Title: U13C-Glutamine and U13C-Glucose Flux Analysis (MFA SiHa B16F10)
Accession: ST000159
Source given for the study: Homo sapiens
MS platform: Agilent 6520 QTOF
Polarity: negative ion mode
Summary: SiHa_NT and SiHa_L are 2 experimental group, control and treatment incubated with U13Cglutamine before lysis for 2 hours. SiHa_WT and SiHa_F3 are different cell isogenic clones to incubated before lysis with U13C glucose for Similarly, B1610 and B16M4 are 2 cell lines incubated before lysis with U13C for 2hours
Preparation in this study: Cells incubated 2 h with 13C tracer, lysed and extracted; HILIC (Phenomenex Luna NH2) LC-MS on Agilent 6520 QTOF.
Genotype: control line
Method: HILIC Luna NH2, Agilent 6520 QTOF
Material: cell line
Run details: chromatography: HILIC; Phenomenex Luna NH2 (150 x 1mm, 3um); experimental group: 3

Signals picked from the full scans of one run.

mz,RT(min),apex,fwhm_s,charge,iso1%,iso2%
417.072,7.24,4.1e3,3,-,-,-
406.156,7.25,5.5e3,92,-,-,-
383.120,7.25,5.1e3,26,-,-,-
192.065,7.27,2.0e4,31,-,-,-
818.591,7.29,3.3e4,64,1,51,-
465.173,7.30,4.4e3,89,1,47,19
285.099,7.37,6.5e3,245,-,-,-
248.972,7.39,5.4e3,14,-,-,-
478.162,7.40,8.8e3,47,-,-,-
758.501,7.42,4.0e3,31,1,48,-
117.056,7.44,4.5e3,72,-,-,-
884.587,7.49,3.9e3,50,-,-,-
327.062,7.50,6.7e3,49,-,-,-
176.039,7.54,1.2e4,74,-,-,-
883.584,7.54,8.0e3,48,-,-,-
732.481,7.54,5.3e3,34,-,-,-
845.609,7.59,4.5e3,68,-,-,-
163.039,7.69,6.2e3,64,-,-,-
844.606,7.70,8.7e3,63,-,-,-
181.068,7.75,2.3e4,67,1,14,-
836.542,7.77,4.8e3,57,-,-,-
180.065,7.80,2.2e5,65,-,-,-
716.522,7.89,9.4e3,51,-,-,-
190.052,7.90,4.4e3,38,-,-,-
146.026,7.92,8.1e3,49,-,-,-
717.525,7.97,4.4e3,49,1,34,-
500.051,7.99,4.7e3,45,-,-,-
786.527,8.04,1.4e4,44,-,-,-
521.032,8.04,8.2e3,56,-,-,-
125.008,8.05,1.6e4,61,-,-,-
249.020,8.07,3.1e4,53,1,8,12
178.049,8.07,2.0e4,39,-,-,-
742.537,8.07,1.5e4,61,1,48,-
499.049,8.09,3.1e4,46,-,-,-
126.003,8.09,2.2e4,56,-,-,-
624.064,8.09,8.7e3,39,-,-,-
787.531,8.09,7.2e3,42,-,-,-
124.006,8.10,4.4e5,59,-,-,-
760.512,8.10,2.9e4,47,1,47,15
874.094,8.10,6.8e3,37,1,28,43
271.002,8.12,2.1e4,67,1,9,-
166.016,8.12,4.7e3,31,-,-,-
501.047,8.15,6.6e3,46,-,-,-
771.060,8.15,4.5e3,44,-,-,-
749.079,8.17,1.0e4,39,-,-,-
286.976,8.30,4.2e3,71,-,-,-
181.962,8.54,3.9e3,49,-,-,-
812.543,8.57,4.5e3,72,-,-,-
265.144,8.59,4.2e3,132,-,-,-
794.547,8.79,6.7e3,104,1,49,-
800.543,8.95,4.0e3,54,-,-,-
118.048,9.00,1.3e5,63,-,-,-
248.970,9.00,6.6e3,210,-,-,-
774.528,9.02,8.6e3,60,-,-,-
700.526,9.08,1.6e4,54,1,47,-
775.532,9.08,4.3e3,56,-,-,-
74.023,9.10,1.6e4,61,1,4,-
249.033,9.12,8.9e3,47,-,-,-
780.566,9.15,7.5e3,88,-,-,-
367.241,9.18,5.8e3,103,-,-,-
726.542,9.20,6.2e3,84,-,-,-
443.129,9.20,5.3e3,108,-,-,-
345.087,9.22,5.7e3,94,-,-,-
247.038,9.25,2.1e4,97,-,-,-
441.130,9.25,1.1e4,108,1,36,-
325.027,9.25,6.5e3,80,-,-,-
218.081,9.33,6.4e3,36,-,-,-
389.121,9.35,5.0e3,104,1,31,43
131.080,9.45,4.8e3,50,-,-,-
221.050,9.47,3.2e4,91,-,-,-
255.094,9.50,7.9e3,36,1,14,-
174.086,9.50,7.2e3,50,-,-,-
223.047,9.52,1.1e4,87,-,-,-
145.059,9.52,6.8e3,49,1,14,-
274.048,9.60,4.6e3,60,-,-,-
788.544,9.63,5.4e4,51,1,46,-
189.033,9.65,1.3e4,46,-,-,-
792.589,9.68,4.6e3,51,1,47,-
790.577,9.72,1.2e4,47,1,48,-
155.045,9.73,4.5e3,39,-,-,-
814.559,9.77,4.9e3,61,1,53,-
261.054,9.80,6.6e3,84,-,-,-
816.607,9.80,5.0e3,43,-,-,-
312.906,9.80,4.4e3,35,-,-,-
208.932,9.82,5.3e3,52,-,-,-
330.918,9.85,6.5e3,30,1,33,47
249.037,9.87,8.3e3,38,-,-,-
258.919,9.90,1.2e4,32,-,-,-
955.972,9.92,5.5e4,42,-,-,-
221.108,9.92,1.4e4,56,1,8,-
957.970,10.02,1.8e4,41,1,19,4
956.974,10.02,1.0e4,49,-,-,-
273.985,10.02,7.3e3,22,1,15,12
270.975,10.02,5.8e3,25,-,-,-
300.038,10.02,5.7e3,18,-,-,-
312.091,10.02,4.7e3,13,1,30,-
219.078,10.03,2.2e4,16,-,-,-
216.066,10.03,1.8e4,61,-,-,-
286.103,10.03,6.0e3,15,-,-,-
205.062,10.05,7.8e4,11,1,8,-
202.052,10.05,6.0e4,11,1,12,-
204.066,10.05,2.4e4,11,-,-,-
208.073,10.05,7.9e3,12,-,-,-
117.034,10.05,4.6e3,14,-,-,-
186.111,10.05,4.1e3,17,-,-,-
224.021,10.07,5.1e4,10,1,12,9
227.031,10.07,3.3e4,9,1,7,5
221.012,10.07,2.1e4,9,-,-,-
302.000,10.07,1.9e4,10,1,17,15
181.049,10.07,1.7e4,13,1,13,-
239.069,10.07,1.7e4,14,1,8,7
201.056,10.07,1.5e4,11,-,-,-
305.009,10.07,1.2e4,10,1,12,-
115.021,10.07,1.1e4,15,-,-,-
298.989,10.07,7.7e3,11,-,-,-
299.050,10.07,6.3e3,7,-,-,-
296.045,10.07,5.7e3,7,-,-,-
283.092,10.07,5.6e3,14,-,-,-
148.990,10.07,5.3e3,10,-,-,-
282.085,10.07,4.3e3,5,-,-,-
152.000,10.08,6.1e3,11,-,-,-
302.053,10.08,5.8e3,9,-,-,-
207.093,10.12,1.4e4,13,-,-,-
160.061,10.13,9.1e3,18,1,12,-
802.560,10.13,8.6e3,41,-,-,-
316.120,10.13,4.5e3,14,-,-,-
190.052,10.15,1.5e5,12,1,6,-
189.051,10.15,4.6e4,12,-,-,-
192.063,10.15,2.7e4,12,-,-,-
118.039,10.15,1.2e4,6,-,-,-
146.045,10.15,8.0e3,16,-,-,-
193.061,10.17,8.8e4,12,-,-,-
187.041,10.17,5.7e4,12,1,12,-
186.044,10.17,1.4e4,12,-,-,-
332.061,10.18,5.3e3,31,-,-,-
319.130,10.20,4.9e3,15,-,-,-
273.988,10.20,4.4e3,8,-,-,-
215.033,10.25,4.1e4,17,-,-,-
212.021,10.25,7.9e3,29,-,-,-
146.081,10.28,1.2e4,22,-,-,-
321.080,10.28,5.5e3,22,-,-,-
218.103,10.30,2.6e5,21,1,11,2
322.077,10.30,2.1e4,22,-,-,-
438.163,10.30,7.5e3,21,-,-,-
437.209,10.30,5.6e3,14,-,-,-
254.079,10.33,1.8e4,21,1,13,31
803.564,10.37,4.3e3,41,-,-,-
154.062,10.40,9.2e4,34,1,9,-
128.035,10.47,3.1e4,17,1,8,3
214.047,10.53,1.6e4,31,-,-,-
176.044,10.67,9.0e3,30,-,-,-
146.045,10.77,2.5e4,26,-,-,-
221.052,11.00,5.8e3,12,-,-,-
273.127,11.05,1.5e4,19,2,28,-
135.030,11.22,9.3e3,30,-,-,-
362.975,11.35,5.9e3,94,-,-,-
271.098,11.40,6.9e3,74,-,-,-
285.100,11.40,5.9e3,65,1,20,-
216.099,11.42,2.4e4,26,-,-,-
193.054,11.43,6.6e3,52,-,-,-
444.978,11.43,4.3e3,79,-,-,-
298.102,11.45,7.4e3,25,-,-,-
175.043,11.47,4.0e4,56,-,-,-
465.175,11.47,4.6e3,72,-,-,-
192.069,11.48,4.2e3,49,-,-,-
217.101,11.50,4.0e3,31,-,-,-
551.031,11.52,2.4e4,59,1,20,-
656.995,11.52,1.3e4,65,-,-,-
696.986,11.52,5.5e3,67,-,-,-
715.029,11.55,7.3e3,52,1,25,-
207.069,11.57,1.5e4,58,-,-,-
820.994,11.57,4.0e3,46,-,-,-
469.028,11.58,3.7e4,62,1,16,-
633.032,11.58,1.4e4,54,1,22,7
504.995,11.58,5.9e3,72,-,-,-
387.026,11.60,6.9e4,67,-,-,-
305.023,11.60,6.9e4,73,-,-,-
223.020,11.60,3.4e4,80,-,-,-
141.017,11.62,3.6e5,96,1,5,-
427.018,11.63,2.0e4,85,-,-,-
59.015,11.65,6.9e4,100,-,-,-
306.026,11.65,7.5e3,70,-,-,-
422.992,11.65,4.8e3,89,-,-,-
127.001,11.65,4.7e3,78,-,-,-
388.028,11.67,8.7e3,68,-,-,-
738.996,11.68,7.8e3,62,-,-,-
143.021,11.68,4.1e3,91,-,-,-
263.012,11.70,1.0e4,112,-,-,-
340.989,11.70,5.3e3,104,1,18,-
574.992,11.72,2.0e4,74,1,17,-
146.028,11.73,3.9e3,56,-,-,-
680.955,11.77,5.1e3,81,-,-,-
345.015,11.78,3.2e4,98,-,-,-
492.990,11.78,2.3e4,89,-,-,-
509.020,11.78,1.3e4,77,-,-,-
410.987,11.80,3.0e4,105,-,-,-
391.287,11.82,5.3e3,65,-,-,-
532.982,11.83,1.0e4,98,-,-,-
614.984,11.88,8.2e3,80,1,22,-
225.098,11.90,4.2e3,21,-,-,-
